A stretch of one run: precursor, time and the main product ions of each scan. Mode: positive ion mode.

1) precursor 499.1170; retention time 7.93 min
352.165:87 377.170:999 383.189:148 387.090:102 397.066:293 397.081:421 399.077:125 399.097:170 425.067:581 454.182:89 455.755:100 458.193:91 470.232:106 482.290:119

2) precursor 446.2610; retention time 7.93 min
353.247:40 371.257:65 428.276:999 429.282:236

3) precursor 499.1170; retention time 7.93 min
137.061:85 206.127:79 295.173:149 313.051:89 315.158:81 377.145:95 377.167:999 397.075:368 398.075:83 400.219:95 425.057:241 425.084:155 437.289:95 481.267:77

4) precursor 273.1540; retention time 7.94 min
83.089:236 91.061:999 105.074:964 128.071:382 131.084:247 141.067:306 145.101:367 147.087:256 159.118:231 174.057:256 175.113:382 201.157:556 243.203:281 245.124:251

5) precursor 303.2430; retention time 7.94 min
83.083:588 93.070:823 119.087:803 135.115:963 147.115:627 158.120:999 160.981:529 175.038:549 181.056:764 187.150:588 244.064:666 246.224:921 256.170:549 262.898:607

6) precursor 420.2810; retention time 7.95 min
191.141:55 303.260:99 303.272:350 304.278:91 331.264:999 332.265:178 403.243:53

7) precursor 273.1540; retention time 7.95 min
79.055:999 93.076:674 105.072:597 119.081:701 131.083:822 135.084:872 142.078:583 147.116:687 171.120:921 173.145:558 191.109:701 199.114:558 231.205:895 232.167:545

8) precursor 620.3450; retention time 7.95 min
171.101:334 227.122:206 227.134:452 228.142:220 303.191:179 397.225:801 415.138:194 415.238:999 416.239:179 567.330:295 579.303:238 584.299:197 585.320:253 620.343:525

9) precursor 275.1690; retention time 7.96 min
77.042:520 91.057:938 105.072:999 107.086:493 117.075:708 119.086:673 129.073:370 133.103:401 145.097:448 159.118:442 161.132:539 174.070:391 246.126:436 275.166:431

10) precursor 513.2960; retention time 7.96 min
159.120:140 260.146:118 263.162:283 263.178:306 294.254:136 357.177:235 381.195:129 387.193:151 390.863:140 433.108:133 449.285:140 454.014:291 496.171:560 513.289:999

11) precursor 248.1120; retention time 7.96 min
91.052:427 93.066:473 105.072:438 111.046:335 117.061:508 121.025:335 128.058:427 129.066:346 130.069:692 145.082:392 154.067:519 156.079:999 221.050:496 233.130:655

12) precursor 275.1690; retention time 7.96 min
79.056:188 91.057:306 93.071:212 105.073:999 117.071:455 119.087:331 133.101:437 134.104:128 135.104:221 145.104:220 147.118:316 163.113:201 260.151:128 261.150:173

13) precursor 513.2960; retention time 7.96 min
173.066:389 183.119:410 263.159:442 274.162:410 280.131:421 289.031:726 358.179:631 386.290:389 414.165:410 452.146:484 453.191:494 455.234:463 473.308:400 505.259:999

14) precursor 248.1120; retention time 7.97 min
116.939:346 121.091:162 121.097:175 124.085:186 129.067:251 148.095:268 156.075:190 169.068:281 189.176:160 207.068:169 227.194:207 232.189:207 233.112:193 233.128:999

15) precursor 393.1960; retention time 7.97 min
106.082:110 197.093:131 205.157:97 210.113:94 255.166:122 277.176:88 301.167:140 307.151:86 311.132:202 312.075:142 335.218:100 335.231:261 336.230:86 353.185:999

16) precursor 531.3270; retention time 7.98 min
149.032:111 163.161:107 239.095:97 275.244:78 278.101:111 351.195:95 357.228:84 391.100:99 398.687:122 477.169:90 490.253:90 491.299:78 523.277:97 531.327:999

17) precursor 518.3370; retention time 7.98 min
219.106:138 223.140:397 281.233:170 292.217:204 304.238:339 305.225:999 306.230:243 337.168:261 349.058:167 439.108:164 473.244:164 500.361:195 501.287:195 518.333:236

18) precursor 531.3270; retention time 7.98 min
90.069:224 131.074:243 137.072:206 257.226:299 301.200:461 329.207:243 340.878:312 373.189:206 401.780:287 433.271:224 447.178:287 494.370:231 514.332:299 531.319:999

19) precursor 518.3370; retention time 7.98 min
223.141:999 238.071:382 259.123:338 302.168:315 305.223:621 305.233:360 309.248:330 316.156:338 396.231:330 401.364:546 403.249:384 419.253:561 483.296:476 518.334:506

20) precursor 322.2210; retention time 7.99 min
109.104:645 111.085:718 163.076:507 195.132:645 211.074:522 212.169:753 240.126:768 251.175:538 252.131:553 259.117:999 263.898:492 272.137:553 304.094:476 317.134:553

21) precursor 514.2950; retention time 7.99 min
83.089:136 99.062:107 100.110:741 100.116:930 101.127:107 119.086:999 168.110:159 231.152:202 281.727:149 351.091:472 355.078:111 355.097:109 437.304:121 514.299:210

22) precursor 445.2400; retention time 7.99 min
73.089:273 107.089:210 113.051:157 119.084:176 186.149:999 226.084:176 323.091:186 331.143:404 364.278:478 381.204:400 385.230:389 385.258:296 386.247:386 402.265:329

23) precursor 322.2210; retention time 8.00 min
81.069:397 91.062:867 96.059:470 105.080:999 135.121:548 164.143:397 179.137:529 185.100:749 207.128:397 225.142:602 277.052:397 277.219:397 282.227:558 307.228:573

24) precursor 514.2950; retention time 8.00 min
83.083:32 83.090:34 100.112:999 119.086:317 135.074:54 135.087:126 136.088:41 235.111:31 239.190:40 351.087:83 368.275:41 469.282:33 479.315:30

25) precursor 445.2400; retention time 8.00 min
128.108:319 133.111:506 151.150:389 186.152:735 208.185:333 267.205:298 277.224:430 346.289:257 385.229:265 385.243:298 386.236:999 402.265:472 403.270:541 405.181:270

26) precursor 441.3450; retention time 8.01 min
111.084:20 119.086:18 135.123:29 149.126:17 159.118:23 161.134:24 163.119:17 165.132:18 175.155:36 177.171:18 203.177:33 255.049:18 282.158:25 441.346:999

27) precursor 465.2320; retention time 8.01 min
203.113:338 210.973:379 215.181:370 235.117:508 254.140:330 292.166:330 344.128:322 354.180:870 354.200:948 356.196:330 404.116:387 407.246:999 424.357:427 448.260:540

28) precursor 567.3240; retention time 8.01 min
149.020:137 236.113:195 277.151:224 295.039:195 355.280:170 356.093:264 375.253:181 394.090:286 400.298:250 403.301:166 439.337:166 550.324:192 551.263:145 567.331:999

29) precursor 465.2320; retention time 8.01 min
217.154:630 229.071:616 240.093:945 289.166:684 295.205:835 340.165:780 343.238:589 354.196:986 385.278:616 385.307:794 386.284:839 407.254:999 424.999:616 465.230:938

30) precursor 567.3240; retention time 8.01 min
106.037:248 135.099:413 138.091:227 145.018:248 281.141:358 366.752:275 405.259:234 434.043:234 449.776:262 489.351:558 523.698:269 527.177:999 549.248:331 567.329:961

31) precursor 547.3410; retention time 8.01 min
119.086:164 221.091:77 238.970:98 241.031:77 277.235:96 291.218:151 309.126:102 366.173:75 383.370:109 425.350:136 487.247:239 529.254:100 529.309:87 547.344:999

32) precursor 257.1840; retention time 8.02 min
81.070:196 133.104:254 146.064:280 148.045:226 149.136:274 155.094:203 171.107:235 200.140:203 211.056:342 225.076:985 225.087:461 240.074:277 240.099:999 241.088:242

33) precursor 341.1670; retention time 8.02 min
95.082:84 111.006:108 111.013:225 139.004:999 160.004:86 206.822:100 217.052:91 226.080:110 238.261:117 239.259:182 281.247:261 281.261:656 282.249:138 282.266:308

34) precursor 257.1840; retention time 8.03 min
166.036:112 183.058:122 199.148:202 200.139:118 209.121:152 211.059:384 225.074:999 226.074:150 229.058:114 239.166:172 240.090:147 240.101:131 241.093:157 257.183:326

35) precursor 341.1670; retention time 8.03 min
83.084:58 139.002:412 155.006:46 161.061:36 214.083:105 238.250:180 238.260:234 239.256:45 241.050:38 281.260:999 281.277:136 282.262:229 301.079:71 324.202:59

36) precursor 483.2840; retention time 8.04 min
133.099:239 143.098:283 152.120:567 217.042:233 246.167:271 247.142:239 255.119:239 255.218:258 356.213:277 437.305:510 441.344:409 442.349:999 447.296:233 465.045:258

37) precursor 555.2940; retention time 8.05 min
131.094:478 220.099:404 263.123:436 265.123:542 300.291:563 303.215:393 341.102:574 368.189:808 469.322:500 475.152:999 498.600:521 510.227:425 510.412:468 538.339:755

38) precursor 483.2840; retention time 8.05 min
250.125:639 252.051:919 273.265:946 299.177:479 327.954:533 374.130:573 423.370:546 437.297:546 438.319:573 440.174:666 442.343:493 442.367:999 443.220:519 447.285:573

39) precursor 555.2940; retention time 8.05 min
115.087:904 278.132:571 279.101:650 307.146:778 352.203:999 378.175:825 425.224:714 444.224:778 444.283:635 452.208:793 473.224:587 484.290:603 492.300:857 525.212:730

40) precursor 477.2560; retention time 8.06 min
437.194:999

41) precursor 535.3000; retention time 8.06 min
121.101:999 148.122:315 235.182:370 267.216:370 269.127:385 279.226:527 365.324:330 421.316:448 457.336:330 477.327:330 492.269:440 500.393:330 518.333:370 518.409:370

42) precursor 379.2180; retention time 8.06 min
144.965:551 168.151:578 177.132:523 199.096:619 257.057:757 258.127:633 268.166:495 321.207:999 337.182:482 339.257:551 352.138:564 353.000:509 361.242:523 379.214:716

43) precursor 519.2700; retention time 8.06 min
105.071:752 207.086:999 215.140:393 253.145:404 264.156:438 277.160:729 283.051:370 285.201:427 360.268:527 419.232:561 461.139:382 479.117:707 479.139:930 501.300:702

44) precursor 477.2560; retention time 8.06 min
166.099:34 437.194:999 438.192:38

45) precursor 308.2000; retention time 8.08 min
79.058:518 99.051:430 105.079:999 116.000:455 133.100:696 137.098:721 157.106:873 159.125:544 237.150:443 250.170:721 264.170:518 267.150:481 267.177:455 273.175:759

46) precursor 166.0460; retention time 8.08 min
65.041:53 77.041:59 83.048:59 84.962:999 109.066:74 117.065:145 121.032:136 121.060:68 124.092:59 139.054:148 140.044:118 141.051:68 151.119:80 164.063:106

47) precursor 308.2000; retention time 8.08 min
67.060:773 83.085:706 113.094:533 119.087:639 143.097:839 165.128:506 171.041:799 211.134:999 247.103:639 249.146:788 265.173:613 267.186:765 268.173:546 278.187:639

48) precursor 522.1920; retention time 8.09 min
107.052:75 110.070:38 135.081:999 136.083:51 136.089:55 139.114:38 215.077:38 255.105:47 321.291:66 381.144:39 393.133:798 393.153:143 394.132:199 394.146:100

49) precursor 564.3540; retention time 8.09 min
115.966:352 207.066:323 207.111:452 208.103:517 235.134:431 290.742:968 407.141:416 431.189:301 479.133:308 480.216:373 493.123:452 523.273:387 547.330:366 564.348:999

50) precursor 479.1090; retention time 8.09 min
208.207:617 215.086:484 215.120:558 247.098:999 262.118:587 331.155:822 339.157:558 339.170:500 366.168:543 367.151:529 395.233:529 438.200:587 462.243:881 465.199:529

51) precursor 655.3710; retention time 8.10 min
118.063:347 158.067:205 229.048:181 311.149:171 321.099:210 329.156:171 341.115:445 381.264:186 387.147:196 439.244:210 479.346:999 479.368:270 619.445:191 635.264:191

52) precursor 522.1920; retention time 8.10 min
107.048:159 135.081:999 161.063:64 215.131:52 255.100:41 290.691:46 301.150:44 381.114:126 393.134:691 394.133:235 396.149:47 475.390:83 477.246:43 481.208:49

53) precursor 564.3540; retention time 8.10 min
81.072:693 91.061:506 181.093:506 206.126:533 407.155:756 418.160:772 442.484:439 465.832:439 479.336:466 523.248:706 524.131:559 524.343:999 541.758:439 547.175:506

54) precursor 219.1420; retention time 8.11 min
119.087:999 121.099:559 131.086:763 135.119:543 141.005:480 141.016:425 141.073:331 159.109:346 160.121:401 173.139:558 203.155:575 204.082:621 204.149:378 205.092:873

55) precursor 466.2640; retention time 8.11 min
98.074:167 229.047:167 235.144:999 236.146:192 254.135:808 254.147:407 294.321:251 323.165:155 325.161:184 326.235:251 354.193:334 366.307:280 367.247:196 385.292:163

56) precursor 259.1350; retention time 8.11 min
77.041:68 121.022:75 135.080:75 136.933:111 157.108:77 160.108:81 160.126:173 190.075:66 201.053:81 228.180:71 231.102:92 244.114:398 245.122:999 259.137:105

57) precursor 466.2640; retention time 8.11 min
107.087:193 110.078:138 155.075:141 195.064:194 235.148:178 247.154:128 254.138:999 255.145:135 261.270:276 276.112:184 305.184:155 338.173:181 354.189:174 390.267:135

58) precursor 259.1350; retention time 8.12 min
141.076:94 148.091:67 151.012:76 157.111:138 162.099:71 177.070:69 182.028:69 203.075:74 216.175:83 230.095:279 231.109:561 244.109:204 244.119:96 245.120:999

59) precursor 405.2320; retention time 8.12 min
163.115:324 191.105:658 191.112:455 205.122:495 237.144:358 251.125:421 251.135:365 265.141:783 265.153:999 301.235:433 333.160:309 369.251:282 387.263:433 405.231:982

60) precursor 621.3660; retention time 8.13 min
149.028:86 207.069:96 279.248:161 327.201:103 373.194:151 373.253:125 399.098:108 407.207:84 424.161:211 440.183:84 493.263:108 495.298:183 581.298:125 621.367:999

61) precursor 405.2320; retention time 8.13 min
117.078:99 119.087:155 191.107:247 205.124:541 209.126:98 219.110:110 223.141:107 237.148:376 237.156:200 265.146:999 269.177:90 317.218:118 370.211:91 387.242:142

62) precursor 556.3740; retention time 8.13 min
117.093:673 142.065:959 167.089:754 229.047:714 290.170:999 331.195:754 359.195:693 391.208:673 396.136:836 406.124:673 423.203:856 476.366:999 494.254:836 517.029:897

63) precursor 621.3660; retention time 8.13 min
130.081:36 243.118:34 297.170:35 321.694:33 335.159:36 386.187:41 431.273:50 436.258:40 490.321:32 562.312:33 564.385:66 580.355:46 604.374:78 621.372:999

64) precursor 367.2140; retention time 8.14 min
107.088:333 110.982:355 119.055:322 123.087:422 149.027:533 206.040:710 221.116:522 226.143:633 226.881:622 242.149:433 304.184:677 321.153:333 327.195:999 358.142:588

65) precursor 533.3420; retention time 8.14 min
236.139:676 247.125:584 291.123:661 295.208:768 306.225:661 319.162:615 357.116:568 385.267:676 388.297:645 416.163:768 426.234:615 448.221:999 471.180:615 516.315:845

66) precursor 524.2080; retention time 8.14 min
97.044:491 117.080:559 121.102:356 345.188:364 389.181:398 402.784:999 443.169:365 443.188:855 443.211:686 444.189:483 461.128:381 483.271:389 483.364:356 490.161:423

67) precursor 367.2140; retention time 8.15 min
84.092:657 132.015:471 140.015:742 149.022:999 189.132:542 211.056:571 227.071:756 235.166:585 255.142:471 260.158:585 261.153:628 275.126:514 295.071:671 307.192:514

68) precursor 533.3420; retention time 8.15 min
195.123:153 244.072:352 296.294:212 340.200:136 399.165:195 445.339:200 448.240:301 483.436:174 492.274:186 493.291:208 495.214:238 497.301:187 515.313:331 533.349:999

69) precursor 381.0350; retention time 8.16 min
159.083:69 203.033:98 253.042:153 253.051:432 254.050:103 295.094:209 295.110:64 307.026:387 308.026:178 363.089:999 363.246:191 363.265:67 364.088:135 364.105:62

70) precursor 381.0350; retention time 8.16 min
123.082:76 189.033:50 203.037:102 227.041:116 251.133:54 253.050:530 293.051:58 295.092:136 295.102:87 307.026:401 363.087:999 363.251:212 364.089:123 364.102:61

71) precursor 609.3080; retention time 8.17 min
185.135:116 191.074:93 257.164:121 345.703:101 402.698:141 476.367:99 491.215:141 493.165:96 506.249:99 547.306:88 569.296:111 582.169:139 584.321:139 609.306:999

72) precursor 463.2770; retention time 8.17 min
109.104:124 121.072:112 138.115:54 198.227:59 201.093:66 251.124:68 251.137:84 270.286:72 363.429:87 375.245:63 401.292:82 422.098:61 423.159:78 463.270:999

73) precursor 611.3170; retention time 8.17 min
125.105:193 149.099:141 213.110:114 287.134:154 305.206:101 451.225:123 523.210:138 553.755:107 562.333:123 571.053:114 572.215:114 593.208:154 594.357:95 611.316:999

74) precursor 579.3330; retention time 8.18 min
149.021:267 164.041:355 207.064:999 207.071:329 265.154:267 267.119:451 281.116:252 313.050:326 333.169:333 391.037:237 477.243:296 509.262:414 538.313:303 561.304:281

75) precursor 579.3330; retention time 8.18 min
95.089:541 125.101:611 149.017:423 149.034:458 177.065:458 178.131:541 209.075:494 365.158:423 367.224:388 406.308:999 426.445:529 495.232:482 509.786:858 513.102:482

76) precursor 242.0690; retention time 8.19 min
167.073:35 168.079:64 186.093:327 187.103:43 198.090:34 200.108:244 200.125:36 201.123:82 209.116:50 212.055:72 226.076:121 227.077:999 228.078:122 240.091:36

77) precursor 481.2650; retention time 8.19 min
107.050:178 135.080:258 135.087:242 136.941:213 159.120:158 299.211:201 308.207:190 325.141:901 359.111:232 368.280:228 419.190:999 440.190:174 441.240:285 481.271:547

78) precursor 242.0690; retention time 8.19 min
81.073:77 95.085:56 167.071:82 172.082:68 186.095:307 199.140:57 200.107:428 201.108:85 212.052:111 212.108:155 226.069:129 227.077:999 228.081:175 240.088:59

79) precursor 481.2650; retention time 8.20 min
86.099:482 115.081:453 121.067:660 135.078:663 135.087:522 234.229:473 309.116:443 325.147:765 333.277:542 369.766:552 383.252:522 440.215:453 464.250:601 481.261:999

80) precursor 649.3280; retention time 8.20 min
127.137:19 151.137:20 380.214:16 380.763:16 393.214:53 485.331:21 493.842:22 521.286:38 550.347:18 582.870:34 585.292:17 613.325:17 633.412:24 649.336:999

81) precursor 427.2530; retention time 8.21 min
186.151:999 187.153:84 214.148:201 387.265:39

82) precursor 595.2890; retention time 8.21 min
123.120:708 149.007:527 240.875:581 257.029:599 269.149:727 273.202:508 327.155:527 461.255:545 478.126:599 496.213:599 555.342:599 556.171:799 559.338:563 559.369:999

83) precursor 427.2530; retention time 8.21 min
72.082:47 186.149:999 187.151:104 214.144:193

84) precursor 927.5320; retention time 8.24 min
338.211:43 423.239:47 468.296:67 483.248:999 484.255:191 521.171:47 546.278:75 585.398:44 627.678:121 726.358:49 795.360:59 850.234:43 890.346:54 927.524:876

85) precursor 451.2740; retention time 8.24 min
121.103:86 159.116:95 165.133:86 189.177:95 230.068:193 238.165:365 238.179:173 239.248:90 311.234:90 337.227:115 338.217:999 339.214:170 390.314:115 411.231:182

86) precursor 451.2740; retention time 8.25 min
119.088:381 133.101:442 152.122:275 238.164:510 253.193:297 329.235:290 338.203:297 338.222:641 357.175:320 369.257:999 417.227:328 433.299:297 434.285:370 434.341:358

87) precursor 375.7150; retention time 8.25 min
123.086:133 184.068:385 184.075:999 184.086:324 195.118:124 261.186:125 269.137:251 277.145:135 289.280:120 317.197:255 333.242:169 335.163:204 335.225:302 345.271:160

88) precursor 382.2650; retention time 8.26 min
83.088:401 96.927:260 149.061:504 180.101:323 198.097:315 210.129:323 214.045:260 250.151:307 261.042:590 295.171:386 315.265:283 336.286:999 336.307:653 364.289:306

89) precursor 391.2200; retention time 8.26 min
102.058:423 105.072:575 161.102:423 171.125:999 187.152:586 192.183:738 193.104:836 235.111:489 291.135:891 297.112:771 308.124:423 334.213:467 373.234:434 373.262:423

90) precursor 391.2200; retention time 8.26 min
139.122:567 185.060:381 196.114:463 213.130:422 277.188:536 303.229:783 329.250:422 333.205:597 337.115:443 345.094:907 347.235:432 351.170:803 351.188:402 373.255:999

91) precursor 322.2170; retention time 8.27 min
109.060:419 119.085:623 121.100:473 123.047:580 135.976:376 154.058:429 168.102:429 173.141:322 187.086:999 199.079:333 213.152:312 233.156:462 240.077:301 282.187:451

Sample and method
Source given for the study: cover crops
Preparation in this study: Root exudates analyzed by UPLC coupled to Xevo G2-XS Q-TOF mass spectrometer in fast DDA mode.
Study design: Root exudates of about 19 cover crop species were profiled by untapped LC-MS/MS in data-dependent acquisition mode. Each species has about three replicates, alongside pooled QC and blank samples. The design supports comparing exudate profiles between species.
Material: root exudate
Data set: CoverCrop RootExudates LCMS/MS DDA
Accession: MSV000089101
